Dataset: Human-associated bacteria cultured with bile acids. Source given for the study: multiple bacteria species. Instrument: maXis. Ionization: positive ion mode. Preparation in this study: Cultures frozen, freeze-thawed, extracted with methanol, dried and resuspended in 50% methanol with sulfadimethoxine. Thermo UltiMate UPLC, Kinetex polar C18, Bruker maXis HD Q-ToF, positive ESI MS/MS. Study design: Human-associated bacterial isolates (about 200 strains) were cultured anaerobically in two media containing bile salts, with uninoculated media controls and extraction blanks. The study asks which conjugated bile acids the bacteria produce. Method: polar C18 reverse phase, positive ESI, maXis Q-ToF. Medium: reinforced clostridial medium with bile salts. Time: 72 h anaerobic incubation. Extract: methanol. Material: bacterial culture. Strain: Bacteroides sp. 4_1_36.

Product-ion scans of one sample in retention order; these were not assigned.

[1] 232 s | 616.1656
{"mz": [129.109, 205.145, 346.080, 358.161, 393.972, 413.976, 498.139, 540.005, 555.151, 557.166, 557.999, 558.171, 569.543, 616.173],
 "int": [210, 142, 142, 147, 318, 213, 163, 936, 184, 331, 258, 387, 142, 999]}

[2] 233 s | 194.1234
{"mz": [95.049, 100.014, 104.057, 107.048, 113.073, 133.074, 134.985, 135.044, 136.045, 150.083, 167.001, 170.962],
 "int": [49, 61, 67, 340, 109, 84, 54, 999, 54, 54, 67, 61]}

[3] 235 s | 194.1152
{"mz": [77.039, 90.042, 94.042, 101.945, 107.048, 116.964, 120.079, 125.938, 135.044, 136.049, 144.044, 171.042, 176.071, 188.982],
 "int": [44, 47, 56, 48, 427, 45, 65, 49, 999, 100, 48, 51, 54, 63]}

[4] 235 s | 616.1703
{"mz": [155.084, 218.930, 232.135, 285.961, 346.001, 355.127, 358.209, 465.974, 477.997, 498.703, 540.005, 557.164, 558.025, 616.170],
 "int": [107, 126, 126, 115, 107, 120, 113, 113, 149, 109, 470, 783, 275, 999]}

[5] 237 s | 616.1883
{"mz": [216.926, 274.934, 289.941, 332.935, 393.974, 413.975, 455.990, 475.996, 477.991, 540.008, 557.165, 557.999, 558.163, 614.184],
 "int": [178, 248, 234, 200, 663, 296, 330, 497, 474, 999, 861, 245, 378, 195]}

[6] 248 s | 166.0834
{"mz": [76.927, 84.960, 86.979, 95.066, 120.080, 121.081, 133.013, 141.097, 143.993],
 "int": [65, 999, 79, 46, 705, 130, 60, 81, 102]}

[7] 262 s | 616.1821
{"mz": [233.115, 289.948, 351.235, 351.959, 393.971, 413.976, 462.743, 475.972, 498.147, 540.004, 555.162, 557.167, 558.159, 616.177],
 "int": [66, 84, 70, 93, 81, 81, 78, 70, 66, 165, 111, 491, 155, 999]}

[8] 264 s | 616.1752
{"mz": [216.989, 245.159, 353.958, 376.766, 393.950, 455.988, 485.194, 540.003, 557.167, 558.021, 558.176, 559.167, 614.190, 616.182],
 "int": [87, 95, 158, 103, 83, 159, 97, 280, 933, 124, 219, 141, 119, 999]}

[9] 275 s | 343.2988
{"mz": [81.069, 84.959, 121.102, 152.112, 183.173, 196.951, 199.172, 210.888, 226.892, 240.233, 241.234, 247.090, 271.174, 273.077],
 "int": [108, 95, 113, 95, 185, 103, 105, 182, 123, 999, 144, 108, 113, 95]}

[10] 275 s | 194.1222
{"mz": [82.932, 83.952, 84.960, 107.049, 108.893, 134.077, 135.044, 136.050, 162.076, 174.879],
 "int": [48, 49, 42, 170, 28, 36, 999, 84, 46, 38]}

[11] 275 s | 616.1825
{"mz": [140.073, 187.946, 267.939, 393.975, 394.955, 452.269, 457.979, 475.989, 540.010, 543.169, 557.165, 558.016, 558.169, 616.178],
 "int": [68, 76, 72, 169, 88, 71, 131, 186, 355, 71, 489, 112, 184, 999]}

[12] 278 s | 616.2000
{"mz": [179.028, 353.957, 393.969, 402.909, 413.967, 475.992, 498.144, 499.151, 540.004, 557.166, 558.164, 599.581, 604.151, 614.174],
 "int": [173, 186, 215, 165, 191, 242, 181, 207, 832, 999, 444, 213, 165, 237]}

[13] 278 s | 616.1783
{"mz": [80.948, 204.973, 393.969, 454.766, 476.012, 477.982, 540.009, 555.172, 557.161, 558.025, 558.161, 572.159, 614.167, 616.176],
 "int": [73, 60, 68, 55, 107, 75, 88, 56, 569, 72, 142, 112, 69, 999]}

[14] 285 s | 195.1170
{"mz": [82.931, 86.955, 107.049, 135.045, 170.985, 179.913, 190.964, 195.115],
 "int": [96, 78, 616, 999, 46, 78, 41, 128]}

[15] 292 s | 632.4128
{"mz": [337.251, 355.263, 356.267, 373.273, 374.277, 410.254, 428.267, 431.277, 432.278, 447.242, 448.252, 465.252, 466.257, 483.263],
 "int": [49, 999, 297, 286, 73, 35, 37, 163, 56, 177, 38, 261, 64, 68]}

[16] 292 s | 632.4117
{"mz": [245.153, 319.242, 355.263, 356.267, 357.272, 373.276, 374.279, 431.279, 437.271, 447.243, 448.245, 465.252, 466.260, 483.263],
 "int": [33, 35, 999, 322, 50, 218, 58, 133, 34, 145, 54, 277, 60, 39]}

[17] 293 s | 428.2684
{"mz": [147.116, 159.115, 213.166, 227.179, 245.153, 247.166, 261.188, 273.184, 337.247, 355.263, 356.266, 357.269, 373.273, 411.219],
 "int": [27, 30, 35, 26, 40, 27, 26, 26, 30, 999, 284, 46, 70, 62]}

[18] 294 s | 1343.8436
{"mz": [431.278, 432.280, 449.291, 839.565, 840.569, 841.573, 842.573],
 "int": [375, 82, 22, 999, 492, 156, 41]}

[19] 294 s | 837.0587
{"mz": [355.263, 373.274, 431.277, 432.281, 433.282, 449.288],
 "int": [34, 56, 999, 227, 25, 74]}

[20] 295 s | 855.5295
{"mz": [237.112, 296.159, 355.261, 431.279, 447.247, 448.249, 451.182, 453.254, 465.252, 466.258, 483.269, 642.380, 651.873, 855.532],
 "int": [80, 77, 97, 183, 466, 151, 133, 371, 759, 86, 138, 77, 86, 999]}

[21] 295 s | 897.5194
{"mz": [80.948, 110.073, 431.279, 432.282, 453.259, 454.272, 489.236, 490.237, 491.230, 492.228, 539.222, 855.561, 861.544, 877.527],
 "int": [83, 48, 99, 50, 112, 27, 999, 161, 232, 91, 27, 29, 37, 43]}

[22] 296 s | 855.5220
{"mz": [331.192, 431.280, 445.262, 447.241, 451.180, 453.252, 465.250, 466.258, 467.221, 483.272, 556.753, 644.018, 704.607, 855.528],
 "int": [41, 63, 44, 299, 48, 144, 557, 79, 46, 93, 46, 45, 52, 999]}

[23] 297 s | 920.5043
{"mz": [356.268, 373.274, 387.193, 431.292, 453.263, 511.219, 512.229, 513.211, 668.899, 878.510, 879.546, 879.573, 883.510, 885.555],
 "int": [108, 165, 104, 135, 371, 999, 152, 238, 110, 123, 104, 123, 145, 124]}

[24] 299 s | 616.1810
{"mz": [226.951, 330.941, 393.971, 413.994, 455.985, 475.995, 477.987, 540.008, 555.164, 557.163, 558.164, 572.147, 614.191, 616.179],
 "int": [59, 60, 51, 46, 62, 56, 70, 98, 66, 610, 159, 67, 67, 999]}

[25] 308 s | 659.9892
{"mz": [317.969, 330.915, 337.192, 380.871, 388.865, 537.063, 540.999, 557.168, 600.314, 614.917, 616.177, 617.194, 631.180, 632.190],
 "int": [128, 142, 117, 125, 136, 131, 122, 152, 125, 125, 999, 305, 128, 229]}

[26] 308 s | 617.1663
{"mz": [125.993, 204.979, 331.951, 351.965, 393.970, 415.970, 455.989, 475.991, 477.988, 540.006, 557.165, 558.018, 558.171, 617.175],
 "int": [117, 97, 144, 136, 170, 137, 208, 397, 266, 999, 621, 361, 176, 388]}

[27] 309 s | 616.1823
{"mz": [208.970, 227.015, 475.995, 500.036, 528.146, 540.008, 555.167, 557.167, 558.160, 559.169, 574.151, 587.169, 614.186, 616.176],
 "int": [45, 46, 73, 50, 54, 245, 52, 480, 312, 102, 82, 60, 74, 999]}

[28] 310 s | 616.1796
{"mz": [331.951, 357.161, 393.987, 415.968, 455.984, 498.145, 540.009, 557.162, 558.011, 558.169, 572.151, 573.143, 614.177, 616.179],
 "int": [55, 54, 48, 52, 56, 49, 108, 483, 81, 319, 72, 55, 96, 999]}

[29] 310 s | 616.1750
{"mz": [331.951, 498.141, 526.152, 540.019, 555.169, 556.169, 557.166, 558.031, 558.166, 559.165, 573.160, 614.133, 614.179, 616.179],
 "int": [31, 42, 28, 31, 52, 28, 683, 28, 197, 73, 44, 32, 80, 999]}

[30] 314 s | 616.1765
{"mz": [413.974, 456.000, 477.990, 496.158, 498.156, 499.160, 540.012, 555.178, 557.165, 558.021, 558.166, 559.165, 614.182, 616.178],
 "int": [20, 26, 31, 20, 37, 22, 25, 25, 566, 22, 249, 51, 96, 999]}

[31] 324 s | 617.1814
{"mz": [287.949, 331.955, 393.972, 413.978, 415.975, 455.988, 475.992, 477.985, 540.007, 557.163, 558.016, 558.163, 614.175, 617.182],
 "int": [98, 93, 191, 152, 145, 192, 174, 277, 730, 999, 257, 434, 112, 619]}

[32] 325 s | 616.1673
{"mz": [477.993, 498.154, 499.161, 528.158, 540.006, 555.163, 556.165, 557.164, 558.017, 558.167, 559.170, 572.144, 614.181, 616.176],
 "int": [26, 49, 27, 32, 54, 41, 44, 640, 48, 269, 43, 38, 77, 999]}

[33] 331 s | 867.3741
{"mz": [86.095, 101.068, 168.048, 305.076, 316.922, 437.188, 453.168, 454.171, 455.170, 710.924, 734.718],
 "int": [21, 20, 22, 20, 22, 27, 999, 278, 113, 20, 20]}

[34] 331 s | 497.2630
{"mz": [83.061, 84.911, 98.976, 124.995, 193.038, 219.943, 236.923, 247.910, 320.950, 437.135, 437.196, 438.193, 453.161, 490.179],
 "int": [213, 57, 81, 59, 60, 57, 56, 75, 62, 66, 999, 245, 57, 58]}

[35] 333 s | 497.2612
{"mz": [83.057, 90.977, 119.087, 124.991, 185.011, 258.914, 259.061, 330.937, 337.072, 383.112, 437.192, 438.203, 453.272, 489.182],
 "int": [222, 91, 81, 161, 115, 51, 53, 48, 54, 85, 999, 232, 87, 103]}

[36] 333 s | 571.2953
{"mz": [183.071, 227.097, 235.996, 256.884, 256.978, 261.051, 306.844, 366.875, 375.858, 400.890, 421.844, 437.195, 438.191, 439.200],
 "int": [84, 59, 70, 73, 57, 54, 58, 83, 63, 58, 58, 999, 331, 201]}

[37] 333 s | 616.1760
{"mz": [128.953, 375.139, 437.190, 457.985, 498.157, 499.144, 540.005, 555.165, 557.164, 558.170, 559.147, 572.145, 614.175, 616.177],
 "int": [23, 19, 38, 16, 43, 23, 48, 39, 497, 126, 21, 19, 98, 999]}

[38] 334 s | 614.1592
{"mz": [220.896, 280.896, 311.132, 437.195, 454.025, 498.157, 555.173, 557.166, 558.168, 559.163, 572.151, 573.151, 586.183, 614.159],
 "int": [35, 31, 36, 34, 34, 66, 76, 999, 367, 106, 244, 71, 30, 102]}

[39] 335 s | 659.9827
{"mz": [90.977, 132.972, 326.038, 410.873, 425.018, 543.148, 557.156, 616.181, 617.122, 617.179, 618.163, 631.167, 632.165, 634.205],
 "int": [132, 77, 76, 127, 76, 103, 127, 999, 77, 434, 82, 84, 162, 77]}

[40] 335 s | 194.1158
{"mz": [77.036, 80.946, 107.050, 108.052, 112.089, 135.015, 135.044, 135.079, 136.047, 149.106, 170.961, 186.876],
 "int": [57, 99, 240, 76, 80, 82, 999, 48, 410, 168, 74, 78]}

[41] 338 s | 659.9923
{"mz": [225.015, 225.132, 332.910, 358.880, 437.205, 457.858, 516.891, 521.138, 557.159, 558.166, 616.175, 617.178, 618.190, 634.191],
 "int": [63, 73, 59, 73, 133, 64, 69, 94, 106, 74, 999, 488, 240, 69]}

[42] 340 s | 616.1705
{"mz": [331.954, 498.154, 528.143, 540.001, 543.142, 544.160, 556.175, 557.164, 558.167, 559.162, 572.153, 586.160, 614.184, 616.177],
 "int": [17, 28, 17, 17, 14, 18, 24, 359, 194, 19, 49, 17, 42, 999]}

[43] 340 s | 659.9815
{"mz": [140.067, 293.156, 411.116, 456.784, 478.058, 512.956, 557.156, 558.154, 561.285, 616.098, 616.168, 616.260, 617.180, 618.183],
 "int": [93, 106, 119, 95, 112, 114, 258, 337, 169, 140, 999, 85, 501, 148]}

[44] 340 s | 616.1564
{"mz": [393.967, 477.991, 527.141, 540.018, 555.178, 557.163, 558.017, 558.167, 559.165, 572.149, 573.153, 601.167, 602.168, 614.189],
 "int": [52, 74, 31, 40, 30, 999, 62, 311, 103, 128, 47, 33, 36, 137]}

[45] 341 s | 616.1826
{"mz": [477.992, 498.146, 499.152, 540.012, 543.151, 556.174, 557.163, 558.018, 558.169, 559.164, 572.147, 573.158, 614.173, 616.176],
 "int": [45, 51, 45, 29, 32, 31, 577, 33, 204, 34, 51, 42, 77, 999]}

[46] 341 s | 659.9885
{"mz": [274.900, 437.171, 533.148, 557.162, 558.191, 560.133, 561.028, 573.160, 579.161, 616.097, 616.179, 617.188, 618.172, 619.180],
 "int": [56, 50, 56, 178, 68, 69, 51, 59, 64, 56, 999, 267, 150, 68]}

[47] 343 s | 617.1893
{"mz": [289.939, 331.960, 393.968, 415.972, 455.984, 475.991, 477.991, 540.009, 557.165, 558.011, 558.164, 559.170, 614.172, 617.180],
 "int": [97, 72, 186, 107, 138, 108, 288, 454, 999, 208, 286, 90, 142, 521]}

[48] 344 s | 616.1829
{"mz": [158.967, 498.147, 499.154, 528.165, 540.008, 555.177, 556.169, 557.164, 558.017, 558.165, 559.173, 572.145, 614.182, 616.176],
 "int": [24, 57, 40, 22, 49, 49, 30, 480, 34, 178, 46, 22, 86, 999]}

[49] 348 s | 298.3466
{"mz": [84.045, 102.129, 127.109, 175.033, 186.222, 188.147, 220.884, 222.998, 253.086, 266.108, 281.086, 283.278, 298.349],
 "int": [76, 80, 78, 65, 440, 47, 65, 62, 55, 44, 60, 62, 999]}

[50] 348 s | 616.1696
{"mz": [142.941, 414.963, 476.013, 498.151, 544.157, 555.166, 556.171, 557.074, 557.165, 558.167, 559.167, 562.529, 614.184, 616.177],
 "int": [16, 18, 23, 38, 24, 33, 50, 19, 440, 128, 70, 17, 57, 999]}

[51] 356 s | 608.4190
{"mz": [135.115, 149.133, 215.176, 321.264, 339.266, 357.279, 358.281, 359.285, 403.265, 431.247, 449.255, 450.265, 467.270, 468.276],
 "int": [31, 54, 33, 47, 41, 999, 221, 77, 31, 162, 256, 34, 119, 48]}

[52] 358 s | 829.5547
{"mz": [375.293, 415.286, 416.275, 433.290, 436.255, 437.196, 437.262, 438.179, 438.223, 438.266, 628.897, 630.375, 825.550, 829.554],
 "int": [29, 111, 33, 49, 69, 370, 999, 44, 34, 339, 34, 33, 34, 317]}

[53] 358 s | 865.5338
{"mz": [80.948, 82.944, 216.120, 249.191, 372.983, 415.286, 437.263, 438.281, 471.235, 473.240, 474.245, 475.237, 476.243, 785.963],
 "int": [154, 57, 42, 63, 42, 46, 330, 117, 40, 999, 357, 478, 179, 47]}

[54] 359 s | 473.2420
{"mz": [80.948, 82.945, 302.122, 415.288, 431.238, 435.259, 437.264, 438.263, 439.266, 449.263, 450.262, 456.289, 467.273, 473.242],
 "int": [482, 184, 100, 219, 161, 98, 999, 191, 143, 223, 187, 98, 109, 157]}

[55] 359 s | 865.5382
{"mz": [80.948, 82.944, 142.934, 153.189, 226.952, 437.266, 438.274, 467.275, 473.238, 474.244, 475.239, 476.248, 819.449, 830.554],
 "int": [182, 71, 57, 59, 71, 213, 68, 84, 999, 250, 495, 141, 60, 62]}

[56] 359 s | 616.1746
{"mz": [413.973, 475.995, 477.991, 498.148, 540.001, 555.168, 556.172, 557.164, 558.024, 558.164, 559.177, 572.149, 614.178, 616.178],
 "int": [39, 29, 36, 48, 29, 47, 33, 575, 23, 213, 44, 30, 85, 999]}

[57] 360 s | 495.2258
{"mz": [140.068, 159.117, 161.131, 221.153, 292.910, 309.266, 329.099, 353.170, 413.166, 432.190, 433.255, 437.265, 438.264, 449.248],
 "int": [96, 86, 136, 106, 108, 93, 116, 131, 116, 93, 131, 999, 333, 111]}

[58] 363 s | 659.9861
{"mz": [175.040, 206.929, 243.075, 252.130, 364.055, 388.967, 557.165, 558.187, 572.204, 614.154, 616.181, 617.186, 618.195, 632.169],
 "int": [47, 38, 45, 46, 43, 35, 322, 124, 42, 35, 999, 370, 63, 40]}

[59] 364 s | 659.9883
{"mz": [226.953, 394.827, 432.271, 437.256, 523.259, 554.969, 557.168, 558.161, 559.164, 573.160, 616.178, 616.603, 617.185, 618.183],
 "int": [86, 52, 53, 50, 63, 50, 255, 179, 61, 77, 999, 54, 556, 139]}

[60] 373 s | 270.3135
{"mz": [85.102, 102.125, 126.052, 184.204, 186.222, 187.227, 228.915, 254.241, 270.317],
 "int": [136, 67, 86, 81, 293, 60, 88, 55, 999]}

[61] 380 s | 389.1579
{"mz": [91.054, 173.057, 211.023, 226.072, 228.995, 229.039, 230.036, 247.045, 248.046, 262.020, 269.042, 287.053, 323.078, 326.058],
 "int": [464, 122, 707, 111, 111, 267, 197, 999, 396, 109, 170, 566, 326, 113]}

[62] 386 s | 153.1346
{"mz": [80.048, 98.080, 110.032, 111.095, 116.058, 124.099, 125.105, 153.139],
 "int": [125, 66, 60, 48, 76, 60, 58, 999]}

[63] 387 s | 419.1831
{"mz": [90.975, 146.020, 146.983, 148.934, 177.158, 221.049, 240.917, 267.198, 278.059, 285.106, 321.144, 349.172, 416.316, 419.185],
 "int": [222, 93, 210, 85, 89, 93, 69, 71, 77, 235, 201, 98, 81, 999]}

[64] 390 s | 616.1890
{"mz": [477.984, 498.149, 540.009, 543.147, 555.167, 556.166, 557.164, 558.167, 559.169, 598.166, 614.182],
 "int": [25, 59, 21, 25, 111, 36, 999, 465, 72, 22, 141]}

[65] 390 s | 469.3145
{"mz": [90.980, 128.957, 140.068, 152.112, 189.041, 194.935, 212.239, 240.229, 264.924, 269.109, 397.255, 398.252, 400.684, 469.310],
 "int": [60, 94, 70, 70, 59, 103, 56, 95, 91, 94, 262, 87, 65, 999]}

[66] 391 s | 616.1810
{"mz": [498.157, 499.149, 540.007, 555.169, 556.167, 557.164, 558.168, 559.164, 614.181, 616.175],
 "int": [21, 12, 19, 27, 15, 488, 193, 49, 52, 999]}

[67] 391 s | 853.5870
{"mz": [90.976, 157.136, 226.951, 242.945, 378.923, 383.107, 402.013, 404.933, 438.196, 446.884, 477.198, 670.632, 809.110, 853.587],
 "int": [246, 161, 208, 329, 331, 131, 142, 134, 140, 156, 120, 129, 120, 999]}

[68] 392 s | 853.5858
{"mz": [184.070, 226.951, 242.924, 264.920, 311.011, 320.885, 378.915, 458.374, 617.192, 670.631, 678.164, 719.313, 795.608, 853.589],
 "int": [82, 160, 96, 133, 76, 95, 182, 84, 82, 109, 89, 102, 169, 999]}

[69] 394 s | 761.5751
{"mz": [162.906, 184.071, 216.915, 218.929, 226.955, 240.969, 310.885, 348.138, 352.814, 431.922, 599.131, 601.763, 678.173, 761.574],
 "int": [26, 66, 34, 29, 121, 27, 29, 29, 29, 28, 27, 37, 33, 999]}

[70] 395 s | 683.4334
{"mz": [247.090, 355.257, 501.173, 519.136, 521.140, 535.162, 552.156, 594.170, 612.175, 638.156, 640.147, 646.149, 656.158, 683.435],
 "int": [84, 103, 84, 95, 297, 120, 87, 132, 153, 106, 109, 151, 212, 999]}

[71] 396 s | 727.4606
{"mz": [85.066, 127.037, 226.953, 264.917, 291.040, 320.858, 375.298, 410.861, 412.970, 521.135, 522.150, 580.345, 680.159, 727.462],
 "int": [93, 91, 150, 142, 119, 192, 89, 91, 87, 163, 122, 95, 93, 999]}

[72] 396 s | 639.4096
{"mz": [80.948, 82.945, 203.194, 243.937, 251.130, 322.105, 348.808, 368.833, 404.925, 469.889, 551.994, 553.291, 637.519, 639.410],
 "int": [68, 58, 65, 78, 65, 61, 59, 66, 76, 66, 78, 161, 82, 999]}

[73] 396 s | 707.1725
{"mz": [135.001, 162.905, 174.954, 226.948, 286.137, 299.059, 377.248, 521.132, 566.550, 635.170, 644.025, 678.150, 703.515, 707.169],
 "int": [103, 85, 103, 109, 113, 85, 120, 137, 193, 96, 88, 239, 94, 999]}

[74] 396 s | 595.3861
{"mz": [90.976, 132.961, 158.964, 178.173, 185.892, 200.949, 237.105, 252.872, 253.870, 304.871, 314.312, 416.767, 593.334, 595.381],
 "int": [68, 78, 75, 77, 95, 145, 78, 72, 67, 67, 72, 67, 73, 999]}

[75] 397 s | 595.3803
{"mz": [90.977, 106.963, 174.952, 184.889, 194.191, 200.951, 208.133, 216.931, 226.951, 242.938, 275.164, 336.231, 461.206, 595.378],
 "int": [92, 92, 112, 90, 112, 97, 102, 127, 117, 102, 90, 132, 90, 999]}

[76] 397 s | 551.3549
{"mz": [123.082, 222.904, 223.008, 294.888, 295.196, 396.822, 477.277, 481.270, 496.029, 504.315, 548.342, 548.481, 548.812, 551.357],
 "int": [75, 71, 90, 113, 115, 82, 80, 80, 130, 66, 78, 111, 78, 999]}

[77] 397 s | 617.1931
{"mz": [391.971, 393.966, 415.976, 475.994, 477.989, 498.161, 540.006, 555.162, 557.165, 558.015, 558.168, 559.179, 614.183, 615.181],
 "int": [25, 32, 24, 37, 104, 46, 182, 39, 999, 63, 302, 67, 110, 60]}

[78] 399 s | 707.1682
{"mz": [158.969, 184.075, 200.953, 294.864, 360.196, 437.200, 521.158, 522.148, 566.556, 567.558, 576.119, 678.156, 679.154, 707.165],
 "int": [132, 93, 116, 97, 90, 125, 130, 102, 616, 278, 118, 183, 114, 999]}

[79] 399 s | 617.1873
{"mz": [455.985, 475.990, 477.992, 498.148, 499.155, 540.007, 555.167, 557.165, 558.016, 558.165, 559.166, 614.181, 615.181, 617.182],
 "int": [57, 36, 78, 123, 54, 236, 57, 999, 68, 434, 100, 121, 104, 841]}

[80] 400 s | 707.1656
{"mz": [77.968, 83.062, 90.978, 200.958, 216.926, 226.951, 283.006, 566.549, 567.553, 648.139, 652.372, 678.144, 679.152, 707.166],
 "int": [57, 79, 95, 64, 57, 207, 58, 208, 85, 90, 57, 288, 121, 999]}

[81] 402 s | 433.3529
{"mz": [90.977, 112.048, 142.954, 145.119, 153.020, 158.964, 164.987, 172.992, 184.890, 226.959, 252.879, 335.215, 430.309, 431.260],
 "int": [999, 98, 120, 88, 95, 605, 91, 110, 401, 309, 108, 105, 127, 169]}

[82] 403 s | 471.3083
{"mz": [133.991, 138.990, 162.906, 175.031, 200.955, 212.210, 212.245, 213.245, 230.248, 283.254, 284.269, 309.208, 335.186, 468.486],
 "int": [131, 152, 124, 152, 999, 128, 290, 463, 270, 135, 166, 138, 131, 121]}

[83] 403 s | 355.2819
{"mz": [77.005, 78.983, 90.978, 117.052, 119.053, 119.087, 123.048, 133.062, 161.130, 184.887, 226.945, 283.060, 297.256, 355.281],
 "int": [107, 172, 122, 62, 62, 71, 75, 66, 66, 119, 59, 70, 69, 999]}

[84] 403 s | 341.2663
{"mz": [80.948, 97.100, 100.074, 111.085, 134.098, 165.044, 184.891, 204.914, 240.241, 257.056, 257.115, 267.295, 281.104, 341.263],
 "int": [86, 155, 103, 84, 92, 92, 86, 86, 150, 114, 86, 129, 88, 999]}

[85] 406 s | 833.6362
{"mz": [90.978, 158.964, 184.072, 185.078, 186.087, 200.949, 226.950, 241.056, 295.851, 362.926, 395.335, 397.301, 649.114, 833.633],
 "int": [78, 89, 946, 82, 78, 106, 221, 72, 69, 165, 80, 76, 68, 999]}

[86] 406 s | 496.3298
{"mz": [83.061, 90.977, 158.963, 184.896, 226.952, 230.251, 244.845, 250.969, 294.924, 344.806, 373.265, 443.275, 493.233, 496.331],
 "int": [114, 511, 717, 88, 999, 74, 72, 70, 82, 112, 98, 86, 80, 699]}

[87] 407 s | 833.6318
{"mz": [83.085, 124.997, 145.122, 184.073, 185.080, 218.915, 226.950, 227.956, 287.046, 428.888, 441.205, 702.115, 774.459, 833.634],
 "int": [35, 40, 47, 436, 52, 36, 203, 29, 30, 33, 34, 30, 29, 999]}

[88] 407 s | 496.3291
{"mz": [83.062, 90.978, 158.964, 165.162, 218.055, 226.951, 244.853, 244.962, 294.863, 294.935, 295.981, 435.279, 493.212, 496.322],
 "int": [236, 306, 579, 138, 104, 999, 123, 116, 98, 113, 107, 95, 116, 993]}

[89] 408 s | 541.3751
{"mz": [82.944, 109.099, 125.071, 158.964, 184.886, 200.953, 256.260, 257.016, 283.290, 310.918, 393.161, 538.479, 538.618, 541.379],
 "int": [62, 65, 68, 180, 95, 999, 68, 60, 70, 78, 67, 65, 89, 684]}

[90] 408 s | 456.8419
{"mz": [90.976, 143.068, 148.930, 184.891, 222.180, 254.975, 320.960, 331.007, 384.148, 437.205, 437.237, 439.213, 454.301, 455.333],
 "int": [63, 42, 60, 107, 38, 71, 39, 50, 38, 49, 55, 41, 41, 999]}

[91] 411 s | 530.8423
{"mz": [158.965, 190.922, 200.950, 201.060, 226.950, 243.184, 280.881, 283.259, 284.262, 348.795, 434.850, 513.211, 528.556, 529.314],
 "int": [570, 164, 554, 219, 999, 168, 211, 367, 297, 191, 203, 261, 187, 156]}
